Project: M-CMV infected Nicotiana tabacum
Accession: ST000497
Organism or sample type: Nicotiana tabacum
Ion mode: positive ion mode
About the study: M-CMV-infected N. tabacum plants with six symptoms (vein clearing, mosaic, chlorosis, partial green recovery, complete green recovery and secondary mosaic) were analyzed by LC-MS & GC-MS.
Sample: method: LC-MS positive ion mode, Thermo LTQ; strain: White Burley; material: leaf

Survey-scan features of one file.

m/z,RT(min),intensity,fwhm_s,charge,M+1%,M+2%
306.2,3.53,3.2e4,4,-,-,-
165.0,3.53,2.6e4,20,-,-,-
349.4,3.53,1.9e4,4,-,-,-
401.4,3.53,1.6e4,3,-,-,-
445.2,3.53,1.5e4,3,-,-,-
350.1,3.54,5.5e4,2,1,24,-
355.3,3.54,4.3e4,2,-,-,-
458.1,3.54,1.9e4,2,-,-,-
470.1,3.55,2.5e4,2,-,-,-
453.6,3.55,2.3e4,3,-,-,-
394.4,3.55,2.0e4,3,-,-,-
851.6,3.55,1.9e4,4,-,-,-
569.5,3.56,7.1e4,2,-,-,-
94.1,3.56,3.8e4,49,-,-,-
480.2,3.56,2.5e4,3,-,-,-
286.2,3.56,2.2e4,7,-,-,-
468.3,3.56,2.2e4,6,-,-,-
665.3,3.56,1.8e4,2,-,-,-
669.1,3.56,1.7e4,3,-,-,-
652.5,3.56,1.7e4,3,-,-,-
442.1,3.56,1.6e4,3,-,-,-
581.5,3.56,1.5e4,9,-,-,-
591.4,3.56,1.5e4,2,1,61,-
777.1,3.56,1.5e4,3,-,-,-
336.2,3.56,1.4e4,9,-,-,-
883.7,3.56,1.4e4,4,-,-,-
507.3,3.56,1.3e4,4,-,-,-
485.4,3.56,3.3e4,2,1,43,-
479.9,3.56,3.2e4,4,-,-,-
518.1,3.56,3.1e4,2,-,-,-
295.2,3.56,3.1e4,10,-,-,-
290.2,3.56,1.8e4,3,-,-,-
344.3,3.57,4.5e4,2,-,-,-
441.3,3.57,1.8e4,5,-,-,-
442.8,3.57,1.3e4,7,-,-,-
178.1,3.58,3.7e4,2,-,-,-
839.2,3.58,3.6e4,3,1,43,-
841.4,3.58,3.4e4,1,-,-,-
312.1,3.58,2.2e4,2,-,-,-
342.2,3.58,1.9e4,1,-,-,-
347.1,3.58,1.7e4,2,-,-,-
618.4,3.58,1.6e4,2,-,-,-
538.3,3.58,1.5e4,3,-,-,-
406.1,3.58,3.6e4,3,-,-,-
299.3,3.58,3.0e4,1,-,-,-
313.0,3.58,2.3e4,3,-,-,-
617.3,3.58,1.9e4,2,-,-,-
431.3,3.58,1.5e4,3,-,-,-
504.7,3.58,1.4e4,4,-,-,-
407.1,3.59,3.2e4,3,-,-,-
343.0,3.59,2.8e4,4,-,-,-
616.2,3.59,2.2e4,4,-,-,-
671.4,3.59,2.1e4,3,-,-,-
601.2,3.59,2.1e4,4,-,-,-
353.2,3.59,1.9e4,3,-,-,-
565.2,3.59,1.8e4,2,-,-,-
471.5,3.59,1.8e4,2,-,-,-
275.2,3.59,1.7e4,3,-,-,-
653.4,3.59,1.7e4,4,-,-,-
361.4,3.60,7.0e4,3,-,-,-
315.1,3.60,6.9e4,4,-,-,-
233.2,3.60,6.2e4,3,-,-,-
450.0,3.60,6.1e4,2,1,42,29
580.3,3.60,3.9e4,2,-,-,-
599.1,3.60,3.7e4,2,-,-,-
413.3,3.60,3.5e4,3,-,-,-
456.6,3.60,3.0e4,3,-,-,-
221.1,3.60,2.7e4,2,-,-,-
270.2,3.60,2.4e4,2,-,-,-
521.1,3.60,2.2e4,3,-,-,-
277.2,3.60,1.9e4,3,-,-,-
716.9,3.60,1.7e4,4,-,-,-
460.4,3.60,1.7e4,11,-,-,-
490.2,3.60,1.4e4,4,-,-,-
337.3,3.60,1.4e4,3,-,-,-
595.1,3.60,7.1e4,2,-,-,-
359.5,3.60,5.9e4,2,-,-,-
165.2,3.60,5.9e4,3,-,-,-
82.9,3.60,5.2e4,24,-,-,-
475.5,3.60,5.0e4,3,-,-,-
314.2,3.60,3.8e4,4,-,-,-
316.2,3.60,3.8e4,4,-,-,-
598.0,3.60,3.5e4,2,-,-,-
226.2,3.60,3.3e4,4,-,-,-
343.8,3.60,3.2e4,2,-,-,-
617.9,3.60,2.9e4,1,-,-,-
462.3,3.60,2.7e4,2,-,-,-
331.3,3.60,2.7e4,3,-,-,-
230.2,3.60,2.5e4,2,-,-,-
268.1,3.60,2.5e4,2,-,-,-
324.3,3.60,2.4e4,5,-,-,-
457.1,3.60,2.4e4,4,-,-,-
538.6,3.60,2.3e4,2,-,-,-
409.4,3.60,2.2e4,4,-,-,-
407.4,3.60,2.2e4,2,-,-,-
269.3,3.60,2.1e4,4,-,-,-
321.2,3.60,2.1e4,3,-,-,-
437.0,3.60,2.0e4,2,-,-,-
333.2,3.60,1.9e4,4,-,-,-
535.5,3.60,1.8e4,3,-,-,-
418.3,3.60,1.7e4,2,-,-,-
526.5,3.60,1.6e4,7,-,-,-
819.5,3.60,1.5e4,2,-,-,-
311.4,3.60,1.5e4,14,-,-,-
399.5,3.60,1.4e4,5,-,-,-
564.5,3.60,1.3e4,4,1,50,-
597.1,3.61,5.6e4,2,-,-,-
596.1,3.61,5.3e4,2,-,-,-
610.2,3.61,5.0e4,4,-,-,-
579.3,3.61,4.9e4,3,-,-,-
228.1,3.61,4.3e4,2,-,-,-
254.1,3.61,4.3e4,2,-,-,-
375.4,3.61,4.3e4,2,-,-,-
420.3,3.61,4.3e4,2,-,-,-
414.4,3.61,4.1e4,3,-,-,-
364.4,3.61,3.9e4,2,-,-,-
448.2,3.61,3.8e4,2,-,-,-
330.4,3.61,3.5e4,2,-,-,-
615.7,3.61,3.3e4,5,-,-,-
483.3,3.61,3.2e4,2,1,32,-
449.0,3.61,3.2e4,3,-,-,-
317.3,3.61,3.1e4,3,-,-,-
363.3,3.61,2.9e4,3,-,-,-
603.4,3.61,2.9e4,2,-,-,-
417.2,3.61,2.7e4,3,-,-,-
358.4,3.61,2.7e4,2,-,-,-
458.1,3.61,2.6e4,2,-,-,-
510.5,3.61,2.5e4,4,-,-,-
688.0,3.61,2.5e4,2,-,-,-
578.2,3.61,2.4e4,2,-,-,-
332.3,3.61,2.4e4,3,-,-,-
338.3,3.61,2.3e4,2,-,-,-
240.1,3.61,2.3e4,5,-,-,-
511.5,3.61,2.2e4,2,1,38,-
466.7,3.61,2.0e4,3,-,-,-
348.2,3.61,2.0e4,3,-,-,-
810.6,3.61,2.0e4,4,-,-,-
563.3,3.61,1.9e4,4,-,-,-
760.4,3.61,1.8e4,2,-,-,-
347.2,3.61,1.8e4,2,-,-,-
341.3,3.61,1.7e4,3,-,-,-
435.6,3.61,1.7e4,4,-,-,-
125.0,3.61,1.6e4,18,-,-,-
429.5,3.61,1.6e4,2,-,-,-
602.4,3.61,1.6e4,3,-,-,-
534.9,3.61,1.6e4,4,-,-,-
582.4,3.61,1.4e4,3,-,-,-
405.1,3.62,3.8e4,2,-,-,-
220.1,3.62,3.5e4,4,-,-,-
227.3,3.62,3.0e4,2,-,-,-
480.9,3.62,3.0e4,3,-,-,-
297.2,3.62,2.5e4,4,-,-,-
340.3,3.62,2.2e4,2,-,-,-
318.2,3.62,2.1e4,2,-,-,-
615.0,3.62,2.1e4,3,-,-,-
342.2,3.62,2.0e4,3,-,-,-
82.3,3.62,1.9e4,4,-,-,-
471.8,3.62,1.7e4,3,-,-,-
374.3,3.62,1.7e4,4,-,-,-
362.2,3.62,1.6e4,3,-,-,-
419.3,3.62,1.6e4,3,-,-,-
404.2,3.62,1.6e4,4,-,-,-
372.8,3.62,1.5e4,5,-,-,-
718.0,3.62,1.5e4,2,1,63,-
504.2,3.62,1.5e4,2,-,-,-
560.2,3.62,1.4e4,3,-,-,-
502.7,3.62,1.4e4,2,-,-,-
140.1,3.62,3.1e4,2,-,-,-
329.8,3.62,2.2e4,4,-,-,-
312.0,3.62,1.7e4,2,-,-,-
325.4,3.62,1.5e4,8,-,-,-
430.6,3.62,1.5e4,4,-,-,-
357.4,3.63,5.8e4,2,-,-,-
699.6,3.63,3.7e4,2,-,-,-
295.4,3.63,3.3e4,2,-,-,-
292.3,3.63,3.0e4,2,-,-,-
298.0,3.63,2.3e4,5,-,-,-
476.6,3.63,2.2e4,4,-,-,-
863.5,3.63,4.5e4,2,1,55,-
722.3,3.63,2.5e4,2,1,44,-
716.5,3.63,1.8e4,2,-,-,-
717.3,3.63,1.7e4,4,-,-,-
624.1,3.63,1.6e4,2,-,-,-
329.4,3.63,1.4e4,8,-,-,-
241.3,3.64,3.5e4,2,-,-,-
715.5,3.64,1.7e4,3,-,-,-
207.2,3.65,2.4e4,5,-,-,-
420.3,3.65,2.2e4,2,1,45,-
256.2,3.65,2.2e4,4,-,-,-
415.1,3.66,4.0e4,2,-,-,-
272.2,3.66,3.9e4,4,-,-,-
343.4,3.66,2.5e4,1,-,-,-
260.1,3.66,1.6e4,6,-,-,-
449.5,3.66,1.5e4,3,-,-,-
299.3,3.66,3.9e4,2,-,-,-
327.3,3.66,2.3e4,2,-,-,-
300.3,3.66,2.3e4,4,-,-,-
344.3,3.66,1.4e4,2,-,-,-
427.6,3.66,1.4e4,7,-,-,-
115.1,3.67,2.4e4,10,-,-,-
